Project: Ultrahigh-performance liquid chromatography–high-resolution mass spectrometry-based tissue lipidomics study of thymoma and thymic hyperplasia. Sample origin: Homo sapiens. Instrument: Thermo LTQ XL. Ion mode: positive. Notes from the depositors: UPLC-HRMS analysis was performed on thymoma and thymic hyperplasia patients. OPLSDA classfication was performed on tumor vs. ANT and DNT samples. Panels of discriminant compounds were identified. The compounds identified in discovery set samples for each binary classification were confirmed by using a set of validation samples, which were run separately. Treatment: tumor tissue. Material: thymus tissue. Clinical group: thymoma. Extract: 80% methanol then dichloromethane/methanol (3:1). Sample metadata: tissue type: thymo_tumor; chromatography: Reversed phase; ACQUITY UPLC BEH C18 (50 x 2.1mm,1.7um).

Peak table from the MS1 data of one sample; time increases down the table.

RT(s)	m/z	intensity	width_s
578	720.544	3.1e4	6
578	787.653	2.9e4	15
578	850.570	2.9e4	18
578	775.623	2.6e4	7
578	760.633	2.2e4	15
578	721.643	2.1e4	35
578	825.557	1.6e4	27
579	824.614	1.2e5	12
579	198.158	6.1e4	11
579	200.032	4.4e4	11
579	835.600	3.9e4	23
579	686.572	3.4e4	14
579	810.644	2.5e4	27
579	716.523	1.7e4	10
579	605.496	1.6e4	8
579	628.516	1.6e4	20
580	846.635	6.1e4	11
580	768.602	2.7e4	6
580	466.497	3.3e4	16
580	838.557	3.0e4	16
580	746.524	1.7e4	4
581	746.641	1.2e5	15
581	720.565	6.3e4	8
581	720.618	6.2e4	16
581	771.559	6.1e4	15
581	720.556	4.4e4	10
581	768.527	3.5e4	18
581	720.537	2.9e4	13
581	786.522	2.7e4	8
581	768.521	2.6e4	18
581	720.656	2.2e4	4
581	810.564	2.0e4	6
581	771.633	1.8e4	16
581	761.556	1.6e4	14
582	746.547	4.8e4	12
582	792.583	1.5e4	5
583	865.649	6.5e4	15
583	790.609	4.1e4	12
583	186.654	2.7e4	20
583	884.598	1.7e4	7
584	742.575	3.8e4	28
584	847.638	2.4e4	19
585	603.514	2.1e4	8
586	746.632	1.6e5	13
586	768.583	1.5e5	26
586	787.570	5.1e4	11
586	784.561	3.1e4	14
586	721.619	2.6e4	13
586	761.614	2.4e4	34
587	842.588	4.5e4	17
587	829.677	3.8e4	14
587	839.560	1.8e4	10
588	810.576	2.6e4	12
588	768.514	2.3e4	24
588	747.655	2.2e4	8
588	798.540	1.9e4	14
588	814.558	1.3e5	40
588	786.639	8.1e4	27
588	746.678	3.0e4	15
588	746.524	2.6e4	14
588	746.693	2.1e4	16
588	627.514	1.7e4	24
589	775.625	2.3e4	8
589	655.469	2.2e4	13
589	764.558	1.9e4	16
590	760.555	4.9e4	18
590	787.572	4.0e4	9
591	796.665	2.6e4	16
591	720.630	1.8e4	10
593	754.575	1.5e5	12
593	825.641	2.0e4	19
594	747.582	2.3e4	14
594	429.440	1.9e4	11
594	772.648	1.7e4	10
594	734.552	1.7e4	14
594	786.504	1.6e4	7
595	818.601	3.4e4	13
595	804.588	2.8e4	15
595	746.547	2.3e4	10
595	790.610	2.2e4	10
596	796.596	5.1e4	11
596	786.556	4.1e4	9
596	780.590	3.9e4	12
596	812.565	3.5e4	12
596	796.574	2.9e4	12
597	813.597	4.7e4	27
598	406.328	6.2e4	17
598	813.658	2.4e4	33
598	786.533	2.3e4	21
598	745.611	2.0e4	4
599	812.545	4.2e4	12
599	812.701	2.2e4	16
599	778.558	2.1e4	12
599	781.594	2.0e4	10
599	818.579	1.7e4	12
599	812.521	1.5e4	22
601	760.557	3.3e4	12
601	794.623	2.8e4	7
601	584.524	1.6e4	24
602	786.573	5.8e4	38
602	812.659	5.2e4	5
602	813.584	3.1e4	11
602	200.038	2.6e4	5
602	772.594	2.3e4	11
602	744.529	1.9e4	22
603	890.660	2.6e4	15
603	740.559	2.3e4	16
603	745.619	2.2e4	18
603	810.628	1.9e4	18
603	746.566	1.5e5	20
603	812.557	3.7e4	11
603	200.035	2.9e4	18
603	676.526	2.8e4	10
603	812.672	2.5e4	19
603	813.549	2.3e4	14
603	872.650	1.8e4	23
603	786.520	1.7e4	20
604	820.583	2.3e4	19
605	850.656	5.5e4	12
605	732.591	2.9e4	21
606	198.160	4.6e4	30
607	744.607	2.4e4	6
607	792.550	2.1e4	10
607	786.674	2.0e4	17
608	796.586	7.4e4	25
608	882.604	2.0e4	31
608	778.596	2.0e4	6
608	721.610	1.7e4	11
609	812.660	3.6e4	5
609	200.037	3.0e4	4
609	550.554	1.9e4	12
609	429.449	1.8e4	12
609	603.497	1.6e4	21
609	966.254	1.5e4	11
610	786.546	2.6e4	15
611	752.654	2.4e4	14
611	687.575	1.9e4	17
611	864.645	1.2e5	29
611	752.526	9.9e4	12
612	752.583	1.3e5	12
612	705.552	5.6e4	13
612	772.640	2.7e4	5
612	752.479	2.6e4	11
612	752.664	2.3e4	12
612	752.448	2.1e4	4
612	752.460	2.0e4	9
613	752.532	1.3e5	12
613	799.639	8.1e4	21
613	786.642	5.0e4	11
613	702.515	4.8e4	15
613	702.569	4.4e4	17
613	812.582	4.0e4	6
613	686.571	3.7e4	19
613	752.489	2.7e4	17
613	753.629	2.1e4	9
613	703.529	1.8e4	15
613	800.118	1.7e4	31
614	702.576	3.8e4	15
614	702.586	2.0e4	15
614	966.233	1.6e4	4
615	753.523	3.4e4	13
615	188.142	2.4e4	18
615	629.526	2.1e4	17
615	702.487	1.9e4	13
616	774.540	4.2e4	17
616	734.548	2.2e4	19
616	838.590	1.9e4	19
616	753.619	1.5e4	20
617	798.636	1.7e5	21
617	198.161	4.4e4	6
617	752.499	4.3e4	13
617	788.628	2.3e4	10
618	200.031	3.2e4	12
618	866.652	2.0e4	33
618	754.586	1.6e4	13
618	629.515	1.6e4	22
619	702.522	3.9e4	7
619	752.511	3.7e4	14
619	752.617	3.5e4	17
619	752.644	2.3e4	12
619	860.611	2.0e4	25
619	796.643	1.8e4	7
619	753.536	3.0e4	13
619	684.530	2.0e4	14
619	773.643	2.0e4	7
620	746.570	5.6e4	14
620	200.032	2.8e4	15
620	811.624	2.7e4	20
622	775.543	2.1e4	28
623	386.353	3.4e4	43
623	783.571	3.0e4	21
624	774.626	1.5e5	20
624	732.555	4.5e4	14
624	752.516	2.4e4	7
624	812.660	2.3e4	16
624	787.573	2.3e4	16
624	734.541	2.1e4	5
624	339.345	1.7e4	21
625	616.498	7.7e4	14
625	787.631	2.5e4	13
